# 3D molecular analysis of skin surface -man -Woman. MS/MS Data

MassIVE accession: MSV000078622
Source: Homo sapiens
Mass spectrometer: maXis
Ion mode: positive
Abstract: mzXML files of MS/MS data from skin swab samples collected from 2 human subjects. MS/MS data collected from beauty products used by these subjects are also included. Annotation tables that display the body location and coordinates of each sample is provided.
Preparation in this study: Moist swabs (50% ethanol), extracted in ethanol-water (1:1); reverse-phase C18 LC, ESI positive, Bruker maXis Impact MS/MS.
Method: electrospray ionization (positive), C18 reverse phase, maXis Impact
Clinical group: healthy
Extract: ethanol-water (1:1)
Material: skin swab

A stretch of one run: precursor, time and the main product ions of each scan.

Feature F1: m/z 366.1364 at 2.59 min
# mass/charge | INTENSITY
125.059 | 625
163.031 | 4482
223.817 | 2917
239.972 | 5207
281.120 | 3959
303.226 | 2500
309.007 | 3543
311.127 | 5104
349.200 | 2917
351.704 | 3959
363.211 | 3959
366.136 | 10000

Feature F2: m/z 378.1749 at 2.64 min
# mass/charge | INTENSITY
128.080 | 3071
161.058 | 3228
195.101 | 2834
228.207 | 2756
237.009 | 2834
265.016 | 3149
265.136 | 1102
267.078 | 3701
278.039 | 1417
295.205 | 3228
317.977 | 4409
331.091 | 3149
334.336 | 945
355.064 | 1575
360.138 | 2913
378.171 | 10000

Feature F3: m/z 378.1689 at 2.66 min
# mass/charge | INTENSITY
220.817 | 817
229.113 | 1490
249.079 | 1971
303.251 | 1058
334.132 | 2019
334.890 | 769
347.069 | 1587
348.067 | 1923
360.210 | 2307
363.291 | 865
378.173 | 10000

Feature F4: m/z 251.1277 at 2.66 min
# mass/charge | INTENSITY
104.934 | 1071
139.040 | 8931
147.062 | 8213
170.061 | 8037
196.111 | 8931
212.219 | 2322
222.037 | 10000
225.969 | 5181
243.242 | 2856
249.157 | 7144
249.189 | 6963

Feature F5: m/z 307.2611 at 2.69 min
# mass/charge | INTENSITY
139.940 | 1538
174.155 | 1538
305.156 | 10000

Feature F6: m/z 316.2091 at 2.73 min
# mass/charge | INTENSITY
109.043 | 1674
132.962 | 1439
146.035 | 1635
149.065 | 1713
159.111 | 1985
181.062 | 1245
185.086 | 1245
200.179 | 1323
216.120 | 3035
223.091 | 1129
235.104 | 817
250.050 | 1907
263.095 | 1556
265.143 | 934
265.246 | 1674
297.010 | 1401
311.816 | 233
313.213 | 2607
316.213 | 10000

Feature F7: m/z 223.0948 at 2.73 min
# mass/charge | INTENSITY
123.117 | 3293
143.075 | 2216
149.021 | 2216
160.967 | 2216
160.985 | 1737
177.990 | 2216
182.990 | 2395
189.055 | 3113
206.034 | 2576
207.961 | 3054
221.075 | 3652
223.096 | 10000

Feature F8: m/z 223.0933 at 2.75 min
# mass/charge | INTENSITY
157.951 | 1823
159.086 | 1956
163.103 | 1777
180.955 | 1600
181.086 | 1644
189.000 | 1777
196.148 | 1644
202.965 | 1511
207.106 | 1823
221.048 | 2045
221.077 | 2000
223.097 | 10000

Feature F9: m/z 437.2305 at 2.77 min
# mass/charge | INTENSITY
146.045 | 1399
173.015 | 1761
178.974 | 2332
181.052 | 1761
210.079 | 2332
223.091 | 984
233.085 | 2020
256.789 | 1140
275.099 | 1348
284.870 | 1865
287.058 | 1710
297.075 | 2954
321.117 | 1761
349.186 | 777
356.356 | 1710
357.360 | 1761
357.393 | 933
357.743 | 1295
370.201 | 2590
389.082 | 1503
397.073 | 1761
413.168 | 2073
419.667 | 1191
421.111 | 829
434.208 | 1036
435.196 | 1969
435.229 | 1969
437.230 | 10000

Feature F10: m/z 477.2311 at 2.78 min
# mass/charge | INTENSITY
133.053 | 2057
152.046 | 2915
184.063 | 2571
197.074 | 2285
204.110 | 2114
209.082 | 2114
212.146 | 2515
233.031 | 2856
235.092 | 2285
248.065 | 2114
251.084 | 2515
267.159 | 2285
279.112 | 2229
279.141 | 2629
281.107 | 3086
291.088 | 2172
292.084 | 2343
297.075 | 2343
300.115 | 2800
329.130 | 2400
331.185 | 2229
352.160 | 1486
389.109 | 2800
419.230 | 2571
429.146 | 2629
459.278 | 2571
475.156 | 1543
477.229 | 10000

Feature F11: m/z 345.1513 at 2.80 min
# mass/charge | INTENSITY
98.020 | 3242
105.032 | 2297
121.026 | 2905
122.037 | 2771
133.083 | 2028
151.037 | 2568
153.057 | 3379
155.038 | 3445
163.072 | 3040
165.053 | 2771
170.053 | 2433
177.054 | 2837
181.046 | 2771
184.058 | 4324
185.083 | 5674
193.039 | 3108
194.052 | 3040
205.842 | 2433
217.006 | 2230
227.077 | 2905
233.061 | 2634
251.955 | 2297
257.105 | 2703
309.196 | 3311
327.086 | 2500
327.201 | 2500
329.098 | 2500
345.152 | 10000

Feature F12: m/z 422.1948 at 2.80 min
# mass/charge | INTENSITY
123.051 | 1526
131.002 | 1136
191.121 | 746
221.927 | 2111
229.924 | 974
233.082 | 1136
253.068 | 1104
260.988 | 1851
268.070 | 1039
270.291 | 1006
291.086 | 1655
292.085 | 1624
295.188 | 942
356.164 | 1201
361.226 | 1884
368.155 | 1721
372.675 | 1818
374.926 | 876
376.199 | 1266
376.759 | 390
377.076 | 844
393.116 | 1299
401.224 | 682
402.465 | 1461
406.022 | 844
412.860 | 1591
416.297 | 942
422.198 | 10000

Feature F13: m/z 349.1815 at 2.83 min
# mass/charge | INTENSITY
111.044 | 2771
126.063 | 2169
139.042 | 2891
153.054 | 2529
154.053 | 2891
183.082 | 2590
183.208 | 1566
184.920 | 3374
185.079 | 7651
186.077 | 2952
188.087 | 2952
197.080 | 2952
218.072 | 2410
225.096 | 2350
235.095 | 2229
239.122 | 2651
259.065 | 3433
277.176 | 1868
283.139 | 2590
285.139 | 2952
291.160 | 1687
307.169 | 2832
311.122 | 3132
342.199 | 3193
347.117 | 2048
347.143 | 2169
347.288 | 2289
349.183 | 10000

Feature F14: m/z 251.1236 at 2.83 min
# mass/charge | INTENSITY
106.085 | 2466
117.082 | 1793
151.076 | 2063
175.105 | 1838
221.110 | 2063
222.934 | 2512
234.988 | 1479
249.117 | 1973
251.126 | 10000

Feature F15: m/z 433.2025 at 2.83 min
# mass/charge | INTENSITY
163.031 | 3140
177.115 | 2335
189.093 | 2554
233.079 | 2773
276.147 | 2554
277.110 | 2993
284.192 | 2408
318.988 | 1168
337.108 | 2117
339.351 | 2117
344.120 | 2335
386.174 | 2993
396.228 | 1606
399.674 | 2335
413.374 | 3140
415.235 | 2847
416.976 | 1387
417.964 | 3284
431.202 | 3140
431.272 | 3357
433.206 | 10000

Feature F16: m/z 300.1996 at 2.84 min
# mass/charge | INTENSITY
95.050 | 2825
95.089 | 3740
101.062 | 4199
126.110 | 2443
133.085 | 3130
134.091 | 3359
137.061 | 2976
158.053 | 3359
161.134 | 3511
196.159 | 764
203.842 | 2595
223.091 | 1985
223.874 | 992
239.141 | 2900
239.246 | 3589
240.233 | 3359
243.041 | 3740
254.901 | 3281
257.253 | 4045
257.926 | 687
259.063 | 4199
260.252 | 2520
263.890 | 2976
267.191 | 2520
282.169 | 3281
283.178 | 10000
284.167 | 3281
298.129 | 2749

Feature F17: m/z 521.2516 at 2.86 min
# mass/charge | INTENSITY
141.066 | 1039
189.945 | 1683
229.921 | 2773
243.926 | 1287
245.087 | 1238
267.162 | 1534
269.150 | 1782
287.027 | 1732
293.228 | 1387
321.135 | 1931
333.132 | 1633
339.938 | 2278
341.231 | 1188
362.938 | 1089
365.156 | 2278
400.785 | 1139
410.305 | 1337
413.265 | 1633
433.470 | 2773
436.995 | 1782
466.223 | 1931
480.494 | 1832
503.297 | 1732
505.541 | 842
507.032 | 1633
518.321 | 1139
519.137 | 1683
521.253 | 10000

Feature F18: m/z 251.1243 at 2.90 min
# mass/charge | INTENSITY
131.082 | 2676
136.043 | 2166
156.855 | 2930
199.825 | 1847
208.944 | 1720
222.085 | 2739
223.178 | 2866
232.069 | 2039
249.114 | 3120
251.126 | 10000

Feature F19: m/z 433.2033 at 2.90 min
# mass/charge | INTENSITY
185.077 | 2140
195.037 | 2465
234.068 | 2140
244.990 | 1349
250.170 | 1675
254.063 | 1628
270.177 | 2372
277.090 | 1488
322.281 | 1070
331.116 | 2233
331.815 | 2000
361.136 | 2651
386.221 | 2094
387.176 | 1395
391.725 | 1814
394.918 | 977
415.254 | 1581
416.245 | 1209
417.183 | 1116
417.244 | 2279
426.795 | 558
429.823 | 1116
431.181 | 2047
431.260 | 2140
433.208 | 10000

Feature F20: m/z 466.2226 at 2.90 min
# mass/charge | INTENSITY
209.073 | 1335
279.115 | 1267
284.165 | 1576
289.210 | 856
330.964 | 1815
371.240 | 1199
392.805 | 1644
409.169 | 1061
411.221 | 2157
412.186 | 1438
429.365 | 1404
436.887 | 1370
447.257 | 1506
448.222 | 1884
449.233 | 891
452.149 | 1506
455.073 | 1233
460.080 | 1061
464.239 | 616
466.224 | 10000

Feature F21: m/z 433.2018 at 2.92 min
# mass/charge | INTENSITY
132.079 | 1088
141.160 | 1030
183.098 | 1382
197.085 | 1765
221.003 | 912
233.094 | 1235
233.119 | 1206
263.234 | 1323
268.103 | 1559
275.793 | 735
282.059 | 1765
303.112 | 970
321.235 | 970
327.191 | 912
383.675 | 1030
387.176 | 912
390.178 | 1265
391.276 | 912
409.233 | 1353
413.969 | 1177
414.249 | 1500
415.259 | 1559
416.253 | 1323
416.281 | 1030
417.110 | 1500
417.146 | 1088
431.380 | 970
433.201 | 10000

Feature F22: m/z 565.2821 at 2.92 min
# mass/charge | INTENSITY
134.105 | 1727
137.024 | 2042
148.050 | 2827
159.028 | 1990
225.105 | 1727
231.108 | 2356
232.108 | 1780
251.121 | 1675
253.119 | 1937
254.139 | 1937
261.107 | 1727
287.136 | 1675
297.126 | 2722
349.122 | 1727
353.135 | 2042
378.066 | 1727
402.141 | 3037
432.658 | 2722
498.304 | 2042
502.164 | 1937
511.254 | 2198
517.116 | 2356
534.519 | 3665
547.320 | 3665
562.182 | 2512
563.119 | 2303
563.183 | 1990
565.284 | 10000

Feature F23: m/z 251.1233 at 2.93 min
# mass/charge | INTENSITY
87.108 | 1046
153.076 | 1742
154.902 | 418
162.103 | 1533
188.180 | 1638
217.115 | 1185
229.070 | 1777
233.113 | 1672
234.921 | 279
235.098 | 3171
236.192 | 767
236.966 | 383
237.095 | 801
249.113 | 1567
251.125 | 10000

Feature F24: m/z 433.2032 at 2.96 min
# mass/charge | INTENSITY
149.094 | 608
160.087 | 784
181.047 | 768
181.193 | 608
189.046 | 736
205.100 | 576
231.060 | 880
255.016 | 1056
263.037 | 784
268.087 | 592
284.122 | 560
307.033 | 576
309.182 | 656
333.002 | 576
341.253 | 864
346.331 | 528
375.972 | 624
376.072 | 528
395.753 | 544
398.243 | 560
412.210 | 752
415.242 | 1392
416.269 | 544
426.162 | 592
430.260 | 1056
430.661 | 752
431.099 | 544
433.205 | 10000

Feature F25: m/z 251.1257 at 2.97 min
# mass/charge | INTENSITY
81.985 | 1774
125.093 | 1478
145.120 | 2020
157.107 | 1774
158.968 | 1774
191.173 | 2020
210.099 | 1527
213.121 | 1970
235.126 | 1970
235.254 | 2463
245.848 | 1774
249.111 | 2168
249.143 | 1576
251.126 | 10000

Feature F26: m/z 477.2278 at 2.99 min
# mass/charge | INTENSITY
125.095 | 1236
149.060 | 1148
166.013 | 861
181.046 | 861
217.112 | 795
223.005 | 905
251.062 | 751
251.121 | 905
252.122 | 905
262.169 | 994
263.100 | 905
284.112 | 839
288.067 | 817
329.177 | 971
347.106 | 883
382.230 | 1104
409.177 | 905
412.901 | 883
415.254 | 905
421.103 | 927
430.062 | 1126
450.254 | 1038
456.212 | 2163
459.284 | 1104
460.272 | 949
461.293 | 905
475.200 | 1170
477.229 | 10000

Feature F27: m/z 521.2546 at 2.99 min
# mass/charge | INTENSITY
135.969 | 958
195.111 | 1647
227.165 | 1018
241.940 | 1138
243.941 | 1018
256.965 | 869
261.129 | 1288
267.159 | 898
269.137 | 1317
292.898 | 1048
333.154 | 988
341.242 | 1348
371.213 | 988
388.144 | 778
397.787 | 839
413.136 | 1138
414.249 | 898
416.240 | 1257
433.192 | 1766
456.259 | 1108
480.490 | 1437
498.491 | 1227
501.286 | 1227
503.309 | 1108
507.494 | 928
519.029 | 839
519.145 | 839
521.254 | 10000

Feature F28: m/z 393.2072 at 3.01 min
# mass/charge | INTENSITY
99.042 | 901
117.082 | 607
120.040 | 705
128.084 | 705
133.085 | 607
147.045 | 787
149.018 | 770
164.083 | 918
193.082 | 590
199.091 | 656
200.114 | 738
209.116 | 754
235.208 | 820
237.114 | 623
261.129 | 853
276.137 | 721
287.136 | 590
305.157 | 525
321.156 | 590
342.424 | 525
346.109 | 803
347.162 | 1016
368.159 | 623
370.163 | 738
372.956 | 721
383.765 | 557
391.177 | 574
393.209 | 10000

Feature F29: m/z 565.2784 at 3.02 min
# mass/charge | INTENSITY
133.085 | 1086
148.046 | 1284
153.047 | 1013
177.070 | 1383
177.115 | 1086
181.030 | 963
181.057 | 1013
181.097 | 1160
251.124 | 963
289.146 | 1111
293.201 | 914
299.688 | 1136
321.085 | 914
323.146 | 1160
349.115 | 988
349.182 | 1160
386.229 | 1013
393.223 | 1827
419.222 | 938
427.009 | 1160
433.200 | 963
437.245 | 1062
547.332 | 1777
549.331 | 1111
556.309 | 1357
562.187 | 1013
563.157 | 1678
565.282 | 10000

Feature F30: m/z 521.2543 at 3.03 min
# mass/charge | INTENSITY
97.114 | 667
107.971 | 889
135.074 | 548
173.083 | 563
215.096 | 726
251.128 | 652
295.102 | 637
303.687 | 696
309.118 | 726
317.152 | 607
343.138 | 637
351.174 | 578
367.121 | 667
398.247 | 667
409.164 | 696
419.124 | 548
421.176 | 874
444.525 | 593
451.099 | 563
466.347 | 548
480.495 | 800
492.280 | 637
498.980 | 815
501.794 | 711
505.282 | 726
519.282 | 622
519.709 | 652
521.257 | 10000

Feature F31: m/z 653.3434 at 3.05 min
# mass/charge | INTENSITY
214.096 | 1519
251.036 | 1477
251.132 | 1646
253.116 | 1772
267.165 | 1393
311.138 | 1477
351.208 | 1857
371.109 | 1941
379.050 | 1561
397.112 | 1561
418.774 | 1688
459.060 | 1434
467.181 | 2152
474.159 | 2109
488.490 | 1772
508.163 | 1730
558.267 | 2152
600.813 | 1688
605.124 | 1898
625.483 | 1688
628.968 | 1561
634.902 | 1646
635.374 | 1814
636.392 | 1688
643.814 | 2109
644.345 | 2363
651.092 | 1730
653.336 | 10000

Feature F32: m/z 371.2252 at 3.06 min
# mass/charge | INTENSITY
84.928 | 2695
129.052 | 1917
132.998 | 2695
133.083 | 1761
166.087 | 2073
175.097 | 2280
177.112 | 4404
195.064 | 2383
209.084 | 2124
219.119 | 2590
243.112 | 2073
244.884 | 1865
265.166 | 2177
283.176 | 2073
309.112 | 1814
323.110 | 2177
327.189 | 4507
327.226 | 2332
328.170 | 2177
331.163 | 2177
347.150 | 2020
349.185 | 2073
351.133 | 1814
362.665 | 2487
364.654 | 2280
369.142 | 2642
369.194 | 2332
371.227 | 10000

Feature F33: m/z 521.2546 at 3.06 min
# mass/charge | INTENSITY
131.107 | 753
143.823 | 881
159.078 | 697
167.867 | 826
193.085 | 679
195.123 | 826
207.109 | 954
219.105 | 1009
237.972 | 954
249.104 | 697
251.124 | 715
293.153 | 881
305.135 | 679
337.097 | 753
341.231 | 753
343.149 | 715
378.693 | 789
398.235 | 734
415.262 | 697
418.366 | 789
429.142 | 844
465.251 | 789
503.300 | 2166
504.320 | 991
507.480 | 899
509.554 | 844
512.281 | 917
521.254 | 10000

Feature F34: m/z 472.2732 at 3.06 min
# mass/charge | INTENSITY
133.085 | 2290
165.083 | 2179
192.999 | 1899
195.123 | 1732
239.143 | 2067
243.118 | 1956
245.136 | 2290
292.148 | 2849
305.100 | 1956
305.176 | 1787
379.092 | 3018
393.219 | 2235
404.711 | 2905
406.901 | 2290
411.220 | 1956
424.364 | 1899
436.150 | 2290
437.232 | 2346
437.261 | 2235
441.190 | 1843
446.688 | 2625
455.245 | 10000
456.242 | 2737
456.279 | 2625
457.249 | 2179
470.205 | 2346
470.248 | 2179
470.743 | 2515

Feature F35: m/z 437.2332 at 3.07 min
# mass/charge | INTENSITY
175.081 | 922
197.077 | 1019
219.125 | 1287
225.105 | 995
254.101 | 753
265.058 | 1383
269.133 | 1044
279.115 | 1165
287.145 | 922
300.201 | 850
305.094 | 825
306.085 | 777
311.152 | 922
335.093 | 1044
349.181 | 850
358.692 | 1262
368.155 | 728
392.765 | 801
402.149 | 1044
404.207 | 1407
404.707 | 947
412.169 | 874
419.262 | 947
434.195 | 1019
434.764 | 1675
435.166 | 801
435.226 | 1359
437.234 | 10000

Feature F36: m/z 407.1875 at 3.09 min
# mass/charge | INTENSITY
113.957 | 1146
163.064 | 1875
187.078 | 1510
219.845 | 1927
225.153 | 1771
249.107 | 1875
305.160 | 2031
311.106 | 1510
317.095 | 2500
320.033 | 1615
349.170 | 1979
349.196 | 2344
350.171 | 1094
354.071 | 1666
359.058 | 1562
360.670 | 3074
365.178 | 2708
369.114 | 2448
380.104 | 1615
388.214 | 2135
391.193 | 1771
394.206 | 2188
400.116 | 2135
401.694 | 1719
404.219 | 2188
404.718 | 4011
405.201 | 1771
407.191 | 10000

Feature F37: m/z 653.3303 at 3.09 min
# mass/charge | INTENSITY
142.973 | 7050
265.132 | 6231
274.057 | 7212
292.315 | 10000
314.097 | 6394
344.193 | 9344
357.160 | 7382
371.051 | 7382
407.021 | 6560
451.183 | 6394
457.160 | 7050
464.213 | 8363
467.197 | 6888
483.934 | 7212
513.560 | 6722
521.257 | 7544
537.273 | 6722
539.171 | 8363
546.414 | 6394
557.167 | 8200
565.286 | 6394
608.266 | 7382
633.332 | 6888
633.377 | 7382
635.382 | 6231
642.875 | 6888
644.081 | 7212
651.188 | 6722

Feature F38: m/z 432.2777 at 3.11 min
# mass/charge | INTENSITY
150.966 | 1465
167.097 | 2637
177.120 | 1611
179.123 | 1135
215.087 | 1868
221.128 | 1575
229.104 | 2051
260.853 | 1831
281.074 | 1721
292.070 | 1318
296.180 | 1428
301.116 | 1172
303.084 | 1611
320.162 | 1318
337.152 | 1355
359.138 | 1355
369.945 | 1245
372.234 | 1575
385.275 | 1282
398.228 | 1538
412.182 | 2124
415.254 | 10000
415.319 | 1941
416.254 | 5713
417.267 | 1794
430.140 | 1758
430.248 | 3003
432.281 | 5493

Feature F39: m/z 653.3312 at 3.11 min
# mass/charge | INTENSITY
80.914 | 1115
199.057 | 1326
206.977 | 1416
278.112 | 1536
299.247 | 1265
331.177 | 1085
333.060 | 1144
337.089 | 1144
347.069 | 1476
347.143 | 1566
379.205 | 1626
381.176 | 1656
391.043 | 1326
392.162 | 1747
420.172 | 1868
425.209 | 1295
434.158 | 1416
484.180 | 1175
504.204 | 1476
539.629 | 1355
589.326 | 1445
593.552 | 1115
597.612 | 1235
617.193 | 1416
635.368 | 1175
644.365 | 1235
651.826 | 1175
653.338 | 10000

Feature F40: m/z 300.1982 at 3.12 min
# mass/charge | INTENSITY
102.091 | 3066
115.034 | 3388
123.119 | 3710
127.115 | 4356
149.055 | 4678
155.105 | 3388
159.114 | 3792
178.041 | 3145
192.107 | 3710
209.156 | 3631
212.103 | 4193
229.007 | 3549
233.064 | 3631
239.236 | 3227
257.240 | 10000
258.092 | 4193
263.050 | 3145
267.084 | 6697
276.266 | 3953
280.133 | 3549
281.077 | 5243
281.162 | 4032
282.982 | 3227
285.274 | 3145
294.678 | 3631
298.149 | 3549
298.198 | 4193
300.200 | 6776

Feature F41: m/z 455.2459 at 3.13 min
# mass/charge | INTENSITY
102.982 | 1183
111.044 | 1639
114.074 | 1371
133.085 | 2473
150.031 | 1263
155.067 | 1317
169.087 | 1156
177.112 | 1237
187.095 | 1183
195.117 | 1398
196.128 | 1102
199.096 | 1290
218.051 | 1613
219.134 | 1559
305.162 | 1210
306.166 | 1882
349.148 | 1666
349.185 | 2312
360.172 | 1263
367.199 | 1613
369.187 | 1183
374.064 | 1532
411.238 | 2500
423.709 | 1237
443.217 | 1210
449.820 | 1425
453.213 | 1613
455.249 | 10000

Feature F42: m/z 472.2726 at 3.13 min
# mass/charge | INTENSITY
151.096 | 1154
164.106 | 1099
168.118 | 1236
174.087 | 1318
178.110 | 1263
196.120 | 1071
219.123 | 1483
221.134 | 1318
223.026 | 1263
240.083 | 1292
261.132 | 1593
287.149 | 1181
305.155 | 1154
321.188 | 1099
323.042 | 1099
339.040 | 1263
348.078 | 1456
349.182 | 1318
353.128 | 1099
364.780 | 1099
367.207 | 1154
411.229 | 1126
455.248 | 10000
456.253 | 3406
457.269 | 1126
459.277 | 1731
470.240 | 3186
472.270 | 2720

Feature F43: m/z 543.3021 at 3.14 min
# mass/charge | INTENSITY
147.883 | 4260
155.068 | 7222
161.028 | 4814
177.112 | 10000
221.134 | 5000
222.141 | 3982
233.088 | 4075
243.137 | 4539
261.139 | 5928
291.136 | 4629
307.166 | 4722
327.095 | 4075
349.194 | 4168
429.249 | 4260
433.942 | 3982
454.908 | 5742
455.250 | 3982
477.229 | 4446
480.504 | 4722
498.487 | 5742
499.143 | 4260
523.295 | 4168
523.810 | 4260
526.163 | 5093
526.528 | 4353
534.316 | 4075
540.186 | 4814
540.221 | 4075

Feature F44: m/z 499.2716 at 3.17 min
# mass/charge | INTENSITY
101.088 | 2195
137.062 | 1942
146.095 | 1763
149.081 | 1798
177.113 | 4497
193.068 | 1942
197.088 | 1798
219.131 | 1942
243.128 | 1870
258.764 | 2338
261.129 | 2123
263.091 | 1726
267.152 | 1835
283.181 | 1726
285.149 | 1763
305.166 | 3740
306.170 | 3130
327.093 | 1763
333.198 | 1798
401.120 | 2554
415.997 | 1835
455.277 | 1763
484.284 | 1835
485.292 | 2734
490.753 | 2338
497.176 | 2014
497.241 | 4246
499.276 | 10000

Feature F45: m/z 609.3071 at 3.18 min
# mass/charge | INTENSITY
109.102 | 1074
131.054 | 772
133.085 | 1187
137.059 | 810
164.800 | 866
181.043 | 1036
215.102 | 923
221.134 | 715
244.097 | 961
246.010 | 753
257.003 | 1093
283.092 | 697
309.119 | 734
365.137 | 772
367.117 | 734
369.231 | 753
492.293 | 847
521.243 | 791
527.282 | 791
541.230 | 772
562.300 | 734
591.340 | 715
592.370 | 715
600.323 | 1544
605.221 | 734
606.280 | 734
607.348 | 847
609.307 | 10000

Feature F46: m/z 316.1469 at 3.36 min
# mass/charge | INTENSITY
99.048 | 375
103.053 | 296
123.093 | 382
143.118 | 323
149.062 | 336
161.002 | 356
163.092 | 349
177.109 | 316
183.961 | 323
185.907 | 435
196.081 | 323
197.108 | 369
208.103 | 388
236.192 | 388
253.135 | 402
261.128 | 540
279.136 | 428
283.178 | 316
297.147 | 369
298.132 | 369
298.201 | 336
305.160 | 356
307.176 | 316
307.675 | 303
312.262 | 329
313.995 | 336
314.141 | 303
316.148 | 10000

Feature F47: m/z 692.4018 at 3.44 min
# mass/charge | INTENSITY
140.056 | 911
181.052 | 891
189.038 | 952
251.144 | 992
265.168 | 1113
289.031 | 1073
305.171 | 931
347.114 | 891
367.198 | 891
377.100 | 891
405.205 | 1113
481.249 | 1335
487.211 | 911
498.958 | 911
528.499 | 911
566.376 | 1012
571.199 | 1053
633.348 | 870
654.331 | 1032
675.384 | 4900
676.377 | 2349
677.371 | 972
681.791 | 992
686.898 | 1276
689.282 | 1578
689.906 | 870
690.523 | 972
692.409 | 10000

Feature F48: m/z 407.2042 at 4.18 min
# mass/charge | INTENSITY
107.051 | 2279
120.840 | 2233
163.108 | 1721
165.058 | 1860
196.033 | 2186
225.121 | 2418
234.144 | 2094
248.153 | 1907
249.204 | 2651
251.123 | 2976
254.143 | 2559
256.060 | 1814
257.051 | 1814
265.152 | 1953
277.180 | 1768
288.314 | 1860
313.086 | 2744
317.152 | 2418
317.266 | 1860
323.243 | 2325
326.166 | 2279
346.268 | 2418
375.231 | 1953
387.157 | 1860
389.251 | 2047
394.700 | 2559
404.668 | 1814
407.204 | 10000

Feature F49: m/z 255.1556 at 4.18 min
# mass/charge | INTENSITY
110.129 | 3379
128.093 | 2620
165.050 | 3586
165.119 | 2759
185.050 | 690
207.072 | 3379
213.107 | 1862
215.125 | 2690
235.132 | 2896
239.138 | 2759
253.109 | 2620
253.144 | 2275
253.169 | 2620
253.255 | 2345
255.152 | 10000

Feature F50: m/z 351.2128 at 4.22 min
# mass/charge | INTENSITY
79.047 | 906
99.923 | 793
124.077 | 878
131.052 | 765
151.110 | 538
160.992 | 666
198.970 | 524
211.133 | 552
213.118 | 666
219.010 | 680
221.160 | 510
233.115 | 652
236.137 | 680
237.107 | 581
241.071 | 538
245.046 | 524
253.008 | 623
261.000 | 552
277.140 | 807
289.088 | 567
291.972 | 552
307.155 | 680
321.167 | 708
333.089 | 623
333.201 | 666
345.165 | 694
349.200 | 2634
351.213 | 10000

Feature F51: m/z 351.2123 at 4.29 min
# mass/charge | INTENSITY
102.013 | 453
102.938 | 505
105.067 | 391
126.020 | 464
141.092 | 422
163.059 | 525
179.062 | 422
183.041 | 453
191.060 | 474
221.104 | 453
230.093 | 515
237.120 | 422
241.133 | 566
250.891 | 432
265.742 | 391
293.167 | 484
299.943 | 556
308.189 | 659
310.212 | 474
311.313 | 432
315.722 | 474
316.295 | 618
325.142 | 412
327.112 | 608
333.202 | 453
349.201 | 1771
349.267 | 422
351.213 | 10000
